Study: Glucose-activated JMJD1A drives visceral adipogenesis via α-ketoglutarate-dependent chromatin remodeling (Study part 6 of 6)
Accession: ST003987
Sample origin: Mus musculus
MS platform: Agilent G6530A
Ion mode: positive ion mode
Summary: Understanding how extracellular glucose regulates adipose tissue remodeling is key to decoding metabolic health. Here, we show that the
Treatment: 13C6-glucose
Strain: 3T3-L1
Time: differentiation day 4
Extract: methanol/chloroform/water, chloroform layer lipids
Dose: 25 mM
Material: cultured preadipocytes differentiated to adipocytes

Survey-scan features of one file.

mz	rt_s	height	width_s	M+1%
171.101	350	2.9e2	2	-
219.179	350	2.8e2	9	-
222.110	351	2.8e2	20	-
358.240	352	9.6e2	11	-
455.285	352	6.3e2	7	-
455.290	352	7.1e2	6	-
580.416	352	3.5e2	18	-
369.124	353	1.1e3	5	-
183.086	353	4.2e2	7	-
568.341	353	3.4e2	5	-
359.239	353	3.4e2	7	-
281.246	353	2.9e2	14	-
130.086	354	5.7e2	8	-
223.063	354	5.6e2	6	-
514.882	354	5.1e2	8	-
370.133	354	2.9e2	6	-
520.335	354	3.8e2	7	-
854.063	354	3.5e2	8	-
207.163	354	3.2e2	9	-
223.066	355	5.3e2	6	-
372.257	355	5.0e2	50	-
414.303	355	4.8e2	28	-
389.109	355	3.5e2	5	-
297.081	356	8.6e2	5	-
558.403	356	6.8e2	10	71
544.339	356	4.3e2	4	-
284.296	356	3.8e2	5	-
297.243	356	3.6e2	3	-
419.312	356	3.0e2	10	-
129.053	356	3.0e2	8	-
343.159	356	4.2e2	7	-
520.342	356	3.6e2	3	-
107.071	356	3.5e2	18	-
448.337	357	6.0e2	5	-
102.127	357	3.8e2	8	-
536.389	358	1.2e3	9	52
172.147	358	7.3e2	15	-
130.090	358	5.4e2	7	-
187.128	358	5.2e2	8	-
280.161	358	4.3e2	34	-
205.084	358	3.1e2	7	-
148.098	358	3.3e2	5	-
809.005	358	2.9e2	17	-
436.338	359	4.8e2	16	-
269.245	359	3.1e2	12	-
310.309	360	9.4e2	324	26
113.131	360	3.0e2	3	-
222.112	360	2.9e2	26	-
252.187	360	6.8e2	9	-
241.218	360	3.1e2	7	-
122.093	361	3.8e2	7	-
219.174	361	3.0e2	18	-
508.341	362	1.1e3	3	-
568.337	362	9.6e2	4	39
509.338	362	3.2e2	5	-
343.209	362	3.0e2	5	-
478.299	362	7.8e2	5	-
922.665	362	3.6e2	7	58
447.270	363	1.1e3	5	-
827.435	363	4.2e2	4	-
854.059	364	3.0e2	5	-
544.337	364	1.1e3	4	38
214.252	364	8.1e2	9	-
520.335	364	8.0e2	6	33
448.840	364	7.6e2	8	-
441.185	364	7.4e2	6	42
316.283	364	6.4e2	5	28
237.181	364	3.3e2	25	-
101.108	365	6.5e2	95	-
878.633	365	4.2e2	9	55
312.325	366	4.6e2	36	-
878.639	366	4.6e2	9	49
426.324	366	3.3e2	6	64
177.111	366	3.2e2	12	-
111.091	367	7.9e2	13	-
130.086	367	7.3e2	16	-
834.614	368	4.2e2	13	51
228.230	368	8.4e2	6	-
225.132	369	5.6e2	17	-
790.588	369	4.1e2	7	41
396.353	369	4.0e2	19	-
283.263	369	3.4e2	9	-
129.055	369	3.1e2	5	-
115.076	369	3.0e2	2	-
253.214	370	3.9e2	21	-
127.084	370	3.8e2	11	-
227.200	370	3.7e2	11	-
255.232	370	3.6e2	15	-
113.131	370	2.8e2	13	-
400.287	371	1.0e3	208	-
414.307	371	5.5e2	8	-
644.492	371	3.0e2	7	-
508.337	372	9.9e2	6	26
436.340	372	4.8e2	37	-
129.017	372	3.6e2	3	-
114.108	372	3.0e2	10	-
119.086	372	8.9e2	233	-
244.206	372	8.3e2	10	-
163.134	372	3.4e2	44	-
284.290	372	3.3e2	7	-
471.353	373	3.8e2	6	-
147.064	374	3.1e2	7	-
448.330	374	1.0e3	10	-
112.076	374	4.2e2	19	-
272.257	374	3.2e2	12	-
570.356	376	7.7e2	5	47
924.012	376	4.1e2	56	-
297.243	376	3.1e2	23	-
190.142	376	2.9e2	14	-
183.090	376	5.1e2	21	-
426.327	376	4.0e2	5	-
556.440	376	3.6e2	5	52
252.187	377	7.0e2	21	-
466.293	377	3.6e2	6	-
244.203	377	3.2e2	9	-
468.385	378	3.9e2	6	35
130.089	378	6.7e2	3	-
372.253	379	4.6e2	9	-
312.324	379	4.4e2	7	-
296.242	380	5.3e2	53	-
454.291	380	5.3e2	4	-
273.096	380	4.7e2	17	-
283.263	380	3.2e2	6	-
284.293	380	3.1e2	17	-
228.230	380	7.3e2	6	-
301.215	380	5.5e2	4	-
512.413	380	5.3e2	6	-
111.092	380	5.1e2	5	-
330.161	380	4.7e2	11	-
283.268	380	3.4e2	12	-
168.035	380	3.3e2	5	-
388.271	380	2.8e2	7	-
401.290	381	3.1e2	14	-
125.071	381	2.8e2	11	-
174.129	382	9.2e2	17	-
693.992	382	2.9e2	18	-
122.096	382	2.8e2	10	-
583.322	382	5.9e2	4	50
526.312	382	5.5e2	4	-
746.558	382	4.3e2	6	-
596.372	382	3.1e2	6	-
502.355	383	6.6e2	4	-
503.360	383	5.7e2	4	-
504.366	383	5.3e2	3	-
515.314	383	4.0e2	5	45
241.214	383	3.2e2	20	-
300.289	384	9.0e2	9	21
130.088	384	5.6e2	3	-
546.353	384	5.3e2	8	51
534.294	384	5.0e2	5	-
505.368	384	4.2e2	4	51
521.333	384	3.3e2	8	-
434.267	384	3.0e2	7	-
478.328	384	5.2e2	6	-
104.108	384	3.1e2	6	-
320.202	384	2.9e2	19	-
282.276	385	5.3e2	9	-
702.533	385	4.2e2	5	-
127.112	386	6.0e2	6	-
407.275	386	3.4e2	6	-
548.355	386	3.3e2	7	-
111.088	386	4.6e2	5	-
127.083	386	4.2e2	28	-
320.198	386	3.8e2	9	-
425.362	386	3.1e2	29	-
426.354	387	6.1e2	6	-
225.130	387	5.3e2	16	-
424.361	387	5.3e2	5	-
269.098	387	4.8e2	3	-
414.303	388	5.9e2	23	-
185.115	388	4.2e2	4	-
387.273	388	3.3e2	27	-
298.273	388	1.0e3	4	-
457.301	388	5.2e2	5	-
269.218	388	3.9e2	7	-
228.233	388	3.9e2	7	-
117.095	388	2.9e2	14	-
129.055	389	3.2e2	9	-
336.317	389	2.9e2	3	-
285.238	390	6.4e2	8	-
476.275	390	6.1e2	6	-
380.336	390	5.6e2	4	-
907.573	390	4.7e2	3	-
109.100	390	4.2e2	21	-
101.070	390	3.5e2	5	-
187.127	390	5.6e2	12	-
253.213	390	3.7e2	9	-
175.161	390	2.9e2	13	-
165.074	391	3.0e2	11	-
168.122	391	3.0e2	11	-
165.079	392	3.0e2	13	-
570.457	393	5.8e2	6	34
114.109	393	4.1e2	3	-
155.107	393	4.1e2	23	-
207.158	393	3.8e2	6	-
269.212	393	3.2e2	7	-
143.115	393	3.1e2	15	-
286.240	393	2.9e2	9	-
113.130	394	5.4e2	4	-
365.356	394	4.8e2	6	-
336.313	394	7.5e2	4	-
107.071	394	5.0e2	21	-
280.159	394	4.4e2	9	-
320.281	394	4.3e2	4	-
477.359	394	3.7e2	9	-
544.333	394	3.2e2	6	-
300.287	394	3.1e2	7	-
228.271	394	3.1e2	7	-
157.013	395	1.1e3	5	-
319.282	395	6.7e2	3	-
111.049	395	3.2e2	6	-
213.076	396	6.8e2	5	-
344.219	396	6.3e2	5	-
330.164	396	3.9e2	24	-
387.271	396	3.0e2	12	-
346.273	396	7.4e2	4	-
288.252	396	5.3e2	3	-
147.067	396	3.1e2	13	-
273.099	396	3.0e2	9	-
153.095	396	2.9e2	4	-
111.009	396	2.9e2	5	-
402.353	397	6.8e2	8	31
344.258	398	8.8e2	7	-
526.430	398	7.0e2	4	45
111.091	398	5.5e2	25	-
269.217	398	3.1e2	5	-
344.262	398	8.5e2	5	-
372.253	398	4.6e2	11	27
116.106	398	4.5e2	7	-
280.165	398	3.0e2	3	-
321.206	399	1.0e3	4	-
163.134	399	3.2e2	7	-
115.077	399	3.0e2	21	-
317.319	399	2.9e2	7	-
113.131	400	4.4e2	8	-
292.282	400	4.3e2	5	-
312.324	400	4.1e2	9	-
209.200	400	2.8e2	13	-
282.280	400	2.8e2	7	-
365.360	400	4.3e2	7	-
127.111	400	3.6e2	11	-
609.278	400	2.9e2	24	-
361.224	401	3.2e2	14	-
172.146	401	8.4e2	59	-
187.129	401	6.4e2	44	-
336.323	401	4.9e2	6	-
231.232	401	3.8e2	4	-
372.343	401	2.9e2	7	-
468.303	402	2.8e2	3	-
109.103	403	3.9e2	9	-
253.210	403	3.8e2	20	-
101.067	403	3.5e2	9	-
331.271	403	2.9e2	3	-
297.082	403	4.5e2	5	-
122.089	403	3.9e2	5	-
371.100	404	6.4e2	5	-
223.064	404	5.6e2	4	-
183.090	404	3.9e2	8	-
237.179	404	3.2e2	4	-
438.377	405	9.6e2	4	24
252.189	405	8.4e2	40	-
716.555	405	3.0e2	5	-
303.229	405	3.0e2	8	-
133.085	405	2.9e2	4	-
225.133	405	6.6e2	18	-
414.306	405	5.3e2	9	-
269.212	405	4.8e2	10	-
129.017	406	3.6e2	5	-
389.268	407	4.2e2	5	-
374.303	407	3.9e2	7	-
352.317	407	3.8e2	9	-
188.133	407	3.3e2	19	-
556.401	407	7.9e2	5	39
371.297	407	4.4e2	10	-
273.093	407	3.0e2	7	-
158.085	407	2.9e2	15	-
255.232	408	9.0e2	13	-
219.210	408	5.0e2	4	-
417.344	408	3.2e2	6	-
351.250	408	3.1e2	7	-
446.329	409	5.8e2	10	32
354.262	409	4.0e2	5	-
672.526	409	3.3e2	5	-
165.077	409	3.2e2	6	-
314.266	409	1.2e3	5	-
460.277	409	6.2e2	5	-
363.319	409	4.5e2	5	-
109.100	409	4.4e2	5	-
156.155	409	3.7e2	6	-
350.314	409	3.5e2	6	-
875.584	410	5.7e2	3	55
112.077	410	5.2e2	28	-
312.326	411	4.6e2	16	-
344.252	411	4.2e2	5	-
209.202	411	3.2e2	5	-
134.079	411	2.9e2	34	-
130.160	411	1.1e3	56	-
130.088	411	6.1e2	56	-
628.497	411	5.0e2	5	39
808.003	412	1.1e3	6	-
179.070	412	5.8e2	6	-
109.103	412	3.2e2	5	-
209.198	412	2.8e2	5	-
161.057	413	4.2e2	5	-
183.089	413	3.7e2	21	-
536.363	413	3.6e2	5	-
147.063	413	2.9e2	20	-
261.149	413	3.0e2	5	-
269.243	413	2.9e2	15	-
127.087	413	2.8e2	4	-
401.293	413	2.8e2	38	-
269.219	414	4.5e2	9	-
365.356	414	4.5e2	15	-
344.313	415	7.4e2	3	-
584.472	415	6.1e2	4	33
350.323	415	4.8e2	7	32
333.295	415	3.9e2	5	-
582.412	415	3.0e2	6	-
133.087	415	2.9e2	11	-
113.131	416	3.8e2	17	-
129.055	416	3.0e2	19	-
414.304	417	5.8e2	31	-
282.276	417	5.0e2	9	-
269.215	417	4.8e2	8	-
526.379	417	4.7e2	5	-
282.280	418	5.8e2	10	-
109.100	418	3.7e2	7	-
311.310	418	3.2e2	21	-
169.125	418	2.9e2	3	-
540.445	419	6.1e2	5	29
420.319	419	4.6e2	7	-
237.183	419	4.1e2	4	-
302.270	419	3.4e2	5	-
222.111	419	3.0e2	9	-
317.268	419	1.0e3	5	-
299.257	419	6.1e2	5	-
360.291	419	4.3e2	3	-
107.070	420	7.2e2	11	-
320.277	420	6.2e2	4	32
297.244	420	3.1e2	5	-
387.273	421	4.8e2	11	33
209.200	421	3.3e2	18	-
363.301	421	2.8e2	4	-
255.231	421	9.7e2	6	-
116.107	421	5.5e2	9	-
389.323	421	3.5e2	5	-
273.260	421	3.0e2	3	-
496.421	422	7.9e2	5	29
272.259	422	7.5e2	5	-
256.261	422	3.8e2	7	-
346.273	422	3.3e2	4	-
284.295	422	3.2e2	8	-
361.230	423	3.9e2	6	-
123.053	423	3.0e2	41	-
104.072	423	2.8e2	11	-
252.190	423	6.0e2	5	-
452.314	423	4.2e2	6	-
207.161	423	3.8e2	12	-
693.998	423	3.2e2	4	-
300.287	424	7.3e2	6	-
623.447	424	4.1e2	4	50
361.224	424	4.0e2	9	-
165.080	424	3.0e2	17	-
172.115	425	4.7e2	3	-
249.202	425	3.7e2	12	-
289.277	425	3.0e2	7	-
128.110	425	2.8e2	13	-
601.438	425	4.3e2	6	63
506.355	426	3.3e2	4	-
452.393	427	8.1e2	7	-
339.340	427	4.6e2	4	-
387.277	427	4.4e2	18	-
185.116	427	3.6e2	31	-
149.060	427	3.0e2	6	-
546.350	427	8.9e2	7	32
370.329	427	5.4e2	4	-
372.258	427	5.2e2	11	-
562.321	427	4.2e2	6	-
506.362	427	4.0e2	3	-
1048.727	427	3.8e2	3	-
396.353	427	3.5e2	24	-
579.424	428	5.8e2	5	95
219.174	429	3.2e2	15	-
109.099	429	3.0e2	8	-
283.265	429	2.9e2	5	-
557.414	429	6.4e2	4	60
225.130	429	3.9e2	7	-
408.368	431	5.4e2	5	-
114.106	431	3.5e2	6	-
452.314	431	6.2e2	4	26
269.219	431	5.0e2	9	-
963.633	431	3.0e2	4	-
535.398	432	8.0e2	4	50
353.342	432	2.9e2	5	-
101.069	433	5.2e2	25	-
168.036	433	3.0e2	14	-
326.303	433	1.1e3	5	-
172.147	433	8.4e2	17	-
513.390	433	6.6e2	4	70
111.091	433	5.0e2	45	-
